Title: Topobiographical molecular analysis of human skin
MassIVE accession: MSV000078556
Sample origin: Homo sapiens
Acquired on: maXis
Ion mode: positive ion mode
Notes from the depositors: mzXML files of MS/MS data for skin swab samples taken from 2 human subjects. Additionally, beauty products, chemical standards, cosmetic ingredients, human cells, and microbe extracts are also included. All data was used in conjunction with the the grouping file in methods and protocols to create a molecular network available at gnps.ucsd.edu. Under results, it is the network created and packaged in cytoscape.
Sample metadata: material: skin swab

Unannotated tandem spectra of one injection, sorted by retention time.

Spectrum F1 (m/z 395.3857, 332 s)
strong (>30%): 377.3511 127.1165 393.2656 311.1209 183.9681 95.0875 141.1105 154.0754 279.2103 345.2250 363.2522 125.1160 165.1226 177.1180 197.1971 198.1826 258.0373 379.2445 114.0930 137.0566 195.1227 203.1547 209.9895 221.1481 261.1412 267.1252 279.2336 209.9636 359.2445 378.3529 381.2636

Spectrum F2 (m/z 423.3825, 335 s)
strong (>30%): 320.2939
medium (5-30%): 321.2971 421.2473
weak (<5%): 133.0825 251.1599 293.2183 154.9354 306.0229 114.9718 174.0987 177.1312 289.1438 365.2410 380.1239 382.1484 171.1028 237.1568 252.9241 322.2861 364.1546 405.2645 407.2401 407.2802

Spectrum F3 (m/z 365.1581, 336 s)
strong (>30%): 341.1210 271.1272 106.0410 310.1617 136.9193 219.1158 363.0590 305.1610 329.1951 139.1101 198.8955 331.1893 359.1562 199.1666

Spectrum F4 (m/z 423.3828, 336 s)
strong (>30%): 320.2946
medium (5-30%): 321.3011 227.1638
weak (<5%): 135.0784 305.0970 113.0844 181.0636 109.0989 235.1709 341.1919 107.0466 175.1470 300.1631 357.2297 385.3553 104.0705 135.1200 322.2977

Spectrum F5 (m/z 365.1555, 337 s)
strong (>30%): 363.1561 245.1343 217.1982 323.1128 141.1128 104.0604 267.2780 301.1801 164.0768 221.1156 327.2501 361.1447 127.1098 243.1028 342.1217 199.1719 267.1578 285.2893 293.2151 341.1273

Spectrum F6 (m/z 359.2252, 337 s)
strong (>30%): 191.1066
medium (5-30%): 163.0758 192.1106 161.0964 135.0808 105.0327
weak (<5%): 311.1592 281.1546

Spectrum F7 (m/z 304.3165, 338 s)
strong (>30%): 212.2365 265.1793 287.1764 172.9438
medium (5-30%): 190.1723 264.0732 155.0815 219.9141

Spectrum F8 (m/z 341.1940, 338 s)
strong (>30%): 191.1069
medium (5-30%): 145.0646 107.0511 325.1437 105.0336 173.0974 192.1103 117.0711 133.0633 147.0821 155.0839 105.0709 163.0775 130.0768 135.0812 339.1093 326.1462 157.0660 281.1557 179.0894 294.0974 158.0742 195.0894 121.0642 174.0961 297.2220 161.0966 199.1423 327.0812 131.0787 142.9991 151.0533 107.0826 109.1052 119.0449 134.0734

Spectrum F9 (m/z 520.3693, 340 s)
strong (>30%): 184.0731 104.1058 502.3291 483.3326 163.0779 156.1105 347.1681 141.0656 147.1174 213.0922 270.1687 335.0756 341.2138 369.1351 371.9506 378.1069 149.0262 155.1012 221.1178 305.0498 363.1786 383.2350 430.3063 476.1692
medium (5-30%): 117.0929 125.0000 181.0181 191.1082 227.1996 249.1818 277.1874 312.1747 329.0146 341.1624 473.0550 267.1513

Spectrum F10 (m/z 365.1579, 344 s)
strong (>30%): 99.0479 103.0548 341.6658 208.0780 327.1638 167.1084 282.1848 185.0555 348.2570 363.2179 110.9717 290.1183 119.0860 229.1608 275.0929 309.2136

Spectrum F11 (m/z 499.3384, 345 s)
strong (>30%): 293.1774 266.1117 496.3382 309.9272 310.1349 223.1721 267.1935 344.8188 184.0750 191.1413 143.1089 245.1405 107.0836 137.0240 144.0900 183.1375 229.1578 255.1773 443.0984 105.0321 131.0718 146.1064 217.1484 233.0718 252.1269 270.9340 292.1944 318.1679 327.1385 333.2476 463.2730 497.2587 227.2019 497.3362 478.3272

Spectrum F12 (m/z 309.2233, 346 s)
strong (>30%): 193.1223
medium (5-30%): 194.1257 291.1969 275.2017 267.1596 263.2014 125.0938 119.0838 265.2223 293.2153 123.0431 166.1537 307.2553 91.0522 109.0283 177.1259 189.1099 208.1411 237.1047 291.1554 292.2250 115.0528 137.0961 151.1100 153.0934 179.1372 231.1424 268.1562

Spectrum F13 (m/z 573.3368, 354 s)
strong (>30%): 313.2720
medium (5-30%): 314.2764 555.2886 537.2746 165.0918 393.2477 139.0773 463.2943 261.1154 365.2327 127.1075 155.0120 311.6936 403.2914 561.2423 442.2952 519.3658 317.0562 431.2430 435.1493 507.1295 537.3492 556.3002 557.3106 571.3644 149.0093 197.0770 275.2016 338.1030 511.6076 531.9339 538.3385 337.1017 401.2862 402.2987 535.3170

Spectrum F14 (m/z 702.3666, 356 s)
strong (>30%): 365.1366 163.0753
medium (5-30%): 343.1540 105.0333 164.0783 344.1558

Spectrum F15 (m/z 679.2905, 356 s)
strong (>30%): 337.1039 365.1366 366.1359 338.1058
medium (5-30%): 677.4219 425.0235 161.1335 323.1988 181.1226 228.1328 107.0508 172.0378 219.0335 315.2032 339.1116 343.0271 442.3290 319.1867 336.1970 340.1903 227.0051 260.1592 357.1585 420.3148 561.7045 655.3080 335.1819 341.2458
weak (<5%): 677.3412

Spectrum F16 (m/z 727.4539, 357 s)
strong (>30%): 385.2675
medium (5-30%): 386.2703 381.1093 387.2637 138.0875 196.0920 382.1095
weak (<5%): 515.2435 299.1377 724.4031 410.6981 724.4694 191.1414 305.1404 331.2438 499.7162 113.0591 257.1886 383.0291 135.0785 151.1087 255.9466 309.1019 725.4122 143.0847 189.1100 233.0386 701.2657 383.1067 384.1197 401.2285

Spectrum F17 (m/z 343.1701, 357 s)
strong (>30%): 163.0755
medium (5-30%): 105.0334 164.0783
weak (<5%): 106.0366

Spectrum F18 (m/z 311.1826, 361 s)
strong (>30%): 135.0435 161.0964
medium (5-30%): 92.0262 131.0855 136.0454 162.0997 277.2174 291.1943 109.0243 151.1473 161.0250 283.1610 177.0334 294.2475 309.1665 177.1234 111.0786 143.1014 147.1224 149.0968 227.1819 117.0683 131.0468 146.0740 149.1259 157.0984 301.1837 263.1949
weak (<5%): 292.2009 279.2322 295.2287

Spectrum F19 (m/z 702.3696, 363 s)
strong (>30%): 365.1357 163.0755
medium (5-30%): 105.0336 343.1545 164.0781
weak (<5%): 344.1575 360.1771

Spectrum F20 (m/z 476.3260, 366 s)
strong (>30%): 191.1074
medium (5-30%): 309.2069 323.1647 192.1108 135.0806 235.1292 173.0948 459.2699 107.0531 310.2102
weak (<5%): 101.0629 134.0484 149.1259 294.1656 133.0596 254.1590 161.0947 245.0970 145.0630 217.1426 251.1064 355.0425 459.8050 105.0729 162.0990 223.1158 238.1377 326.0214

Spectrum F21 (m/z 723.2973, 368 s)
strong (>30%): 381.1102 382.1126
medium (5-30%): 383.1070 105.0338
weak (<5%): 366.1337 384.1195 151.0792 258.8298 384.0951 152.9938 721.4729 380.6627 506.3417 281.1669 384.1102 424.2282 685.4083 229.0674 380.2671 444.2834 134.1142 166.0486 291.1926 423.2950 506.1404

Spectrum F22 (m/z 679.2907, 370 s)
strong (>30%): 365.1367
medium (5-30%): 337.1024 366.1381 338.1047 367.1369 243.0966 251.1882 546.6156 229.0886 335.1946 135.0830 225.1486 337.1935 364.1242 376.2190 477.3023 339.1605 424.2448 439.2275 580.1498 507.7388 131.0832 272.0249 387.2192 419.2310 551.1850 647.3922 97.9686 161.0956 216.0599 341.2507 425.0437 506.3242 539.2406 563.3499 666.8654

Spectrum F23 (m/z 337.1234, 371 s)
strong (>30%): 335.2265 257.2491 203.9007 195.1782 263.2337 126.0652 177.0069 199.9989 153.1292 303.2192 295.0371 317.2182

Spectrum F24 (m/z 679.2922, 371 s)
strong (>30%): 365.1362 337.1027 366.1460
medium (5-30%): 338.1089 367.1423 184.0885 335.2213 572.3608 417.3402 225.1307 298.0931 243.0954 479.3677 367.2684 173.1294 368.1339 625.3901 418.1611 623.4515 677.3965

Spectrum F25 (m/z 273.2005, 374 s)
strong (>30%): 255.1734 197.1294 210.0993
medium (5-30%): 198.1296 167.0854 169.1073 137.1358 220.1323 269.9566 141.0707 197.0265 107.0713 183.9942 189.1647 197.0884 225.1268 163.0750 227.1802 256.1759 129.0674 133.1055 143.0809 186.1389 211.1061 212.1534 261.1510 157.1022 182.1091 225.2412 260.2105 257.2458 142.0771

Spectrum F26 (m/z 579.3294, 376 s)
strong (>30%): 301.1417
medium (5-30%): 302.1451 577.3325 319.1503 570.9019 119.0471 160.9947 560.9556 149.1332 576.3153 425.3105 541.4269 267.1612 321.1504 576.3779 165.0154 215.0967 243.1525 448.2553 523.3669 502.3668

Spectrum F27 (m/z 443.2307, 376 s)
strong (>30%): 363.3103 195.1219
medium (5-30%): 334.0647 364.3083 210.1221 335.2467 111.0073 133.0861 215.1462 285.1516 293.2115 425.3593 177.1153 352.1823 419.1781 425.3195 105.0708 109.1052 142.9365 219.1923 245.2210 264.1441 277.9791 213.0487 219.9966 227.1607 355.1922 405.2605 149.0991 189.1099 199.1282 273.1869 319.1617 364.3383 379.1516 381.1556

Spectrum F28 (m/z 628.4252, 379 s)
strong (>30%): 317.1737
medium (5-30%): 318.1763 592.4103 199.1113 327.9840 452.3489 276.9193 135.0437 302.1485 442.2909 626.8475 151.0744 240.1821 349.1394 287.1559 313.2118 245.0470 293.1637 294.2165 319.1649 169.0596 191.1000 296.1943 301.1420 340.1569 347.1780 611.3574 335.1922 609.4072 612.4533

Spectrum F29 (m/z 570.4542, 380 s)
strong (>30%): 227.2001 553.3948
medium (5-30%): 554.3942 228.2056 133.0872 535.3235 239.2310 232.1318 555.4042 568.4448 99.0795 437.3917 149.0238 230.2394 111.0764 229.2119 553.9889 311.7217 480.9315 189.1126 290.1893 497.3036 127.1075 271.2580
weak (<5%): 177.1109 290.9111 291.1998 549.4218 123.1181 141.1057 192.1045 213.1067 265.1564 367.2416 451.9389 535.3654

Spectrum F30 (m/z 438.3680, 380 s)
strong (>30%): 227.1993 228.2009
medium (5-30%): 421.3192 396.1587 422.3148 383.1727 207.0754 105.0667 121.9671 133.1030 295.2268 418.2341 436.2739 158.9201 359.2729 371.1834
weak (<5%): 423.3062 239.1606

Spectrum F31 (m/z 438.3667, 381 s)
strong (>30%): 227.2000
medium (5-30%): 228.2024 421.3184 109.1010 340.2047 422.3146 137.1311 332.1270 269.1371 315.1819 227.0020 413.1633 95.0681 199.9314 310.1547 358.1810 361.2806 371.1076 405.3079 435.2679
weak (<5%): 201.9798 421.2533

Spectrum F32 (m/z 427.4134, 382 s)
strong (>30%): 324.3265
medium (5-30%): 325.3315 367.2380 83.0846 185.1042
weak (<5%): 369.1684 97.1007 135.0923 111.9667 296.2971 198.0832 326.3283

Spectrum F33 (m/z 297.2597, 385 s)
strong (>30%): 279.2299 153.1260 261.2210
medium (5-30%): 251.2349 121.1004 183.1362 233.2251 161.0965 151.1465 169.1563 257.2481 135.1179 123.1176 154.1313 95.0868 275.2567 109.1021 161.1335 153.0908 262.2220 181.1209 252.2419 149.0952 181.1538 139.0727 219.2097 149.1291 163.1451 145.1022 280.2336 239.2374 243.2096 281.2494 121.0620 113.0971 116.0552

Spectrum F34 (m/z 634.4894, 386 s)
strong (>30%): 617.4181 618.4240 335.2565
medium (5-30%): 339.1530 337.1020 122.0660 111.0534 231.1727 317.2431 319.2306 340.1682 101.0924 117.0661 418.7021 443.3246 127.0740 127.1479 369.1867 109.0990 283.1151 291.2353 297.1431 328.2076 332.2178 305.1646 323.2487 339.1898 91.0541 166.0948 183.0945 227.1279 228.1327 279.1306 285.1584 507.4075 517.1813

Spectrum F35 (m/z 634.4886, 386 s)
strong (>30%): 617.4287 337.1021 618.4257 199.0963 285.1594 133.0846 177.1154 339.1584 492.2863 317.2502 599.3899
medium (5-30%): 147.0790 255.1652 385.2286 199.1283 491.2844 174.1198 237.0988 599.4337 119.0886 121.0652 160.1356 230.1401 269.2384 358.2565 619.4343 115.0486 143.1085 187.1412 289.1744 335.2511 147.1152 201.1196 347.7046 504.2730 134.0867

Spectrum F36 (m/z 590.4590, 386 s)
strong (>30%): 573.4025 574.4034
medium (5-30%): 576.3969 253.9118 177.1125 249.2323 447.2541 156.0983 335.2528 431.2722 232.1986 249.1538 280.1647 369.1914 385.2774 412.2547 467.3373 551.2926 243.1184 257.1726 442.2495 448.2626 575.4055 135.0784 203.1491 323.2273 328.1572 367.2153 379.1169 419.1824 221.1394 245.8883 291.2335 379.1711 555.4925 227.1309

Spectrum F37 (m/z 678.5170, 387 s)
strong (>30%): 661.4551 365.1364 366.1349 121.0652 291.2300 269.2482 221.1375 349.1830 662.4541
medium (5-30%): 367.2305 255.2346 387.1959 658.5029 652.9028 161.1385 210.1164 344.7267 527.3542 638.3742 676.2632 130.9990 167.1008 340.1592 385.1916 405.1206 438.3448 511.3742 629.3893 337.1048 369.1770 391.2127 645.4390 676.4180 663.4586

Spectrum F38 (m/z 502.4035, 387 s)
strong (>30%): 485.3480 407.3362 359.2073 424.3638 408.3381 486.3482
medium (5-30%): 177.1119 291.2338 425.3595 133.0856 383.2430 485.4011 487.3535 165.0915 339.1569 221.1435 360.2108 135.0784 319.2293 127.1502 212.1459 275.1194 316.1888 107.0816 364.8114 483.3198 125.0961 151.0769 187.1494 264.9009 296.2151 327.3006 409.2930 147.0790 239.1518 295.2100

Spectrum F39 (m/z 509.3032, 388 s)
strong (>30%): 507.3264 429.3191
medium (5-30%): 430.3253 421.2180 143.1061 133.0848 213.1185 467.7997 368.2141 416.2445 171.0624 137.0986 161.1158 219.2012 233.0719 123.0807 141.1105 142.0634 155.0988 177.1233 199.1227 201.8646 227.1339 352.1227 425.3759 493.3543
weak (<5%): 407.3375 431.3317 243.1284 449.7905 507.1788

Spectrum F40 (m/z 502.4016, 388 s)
strong (>30%): 485.3472 407.3376 359.2061 424.3646
medium (5-30%): 486.3513 408.3384 360.2125 133.0867 335.2628 291.2319 165.0909 191.1083 239.1502 177.1095 121.0992 487.3532 292.2307 379.2764 221.1368 121.0658 425.3712 119.0870 315.1874 124.9902 235.1365 245.1343 439.3359
weak (<5%): 134.0912 485.8800 109.1010 247.2111 412.1375 482.3513 167.1445 191.1826 92.0566
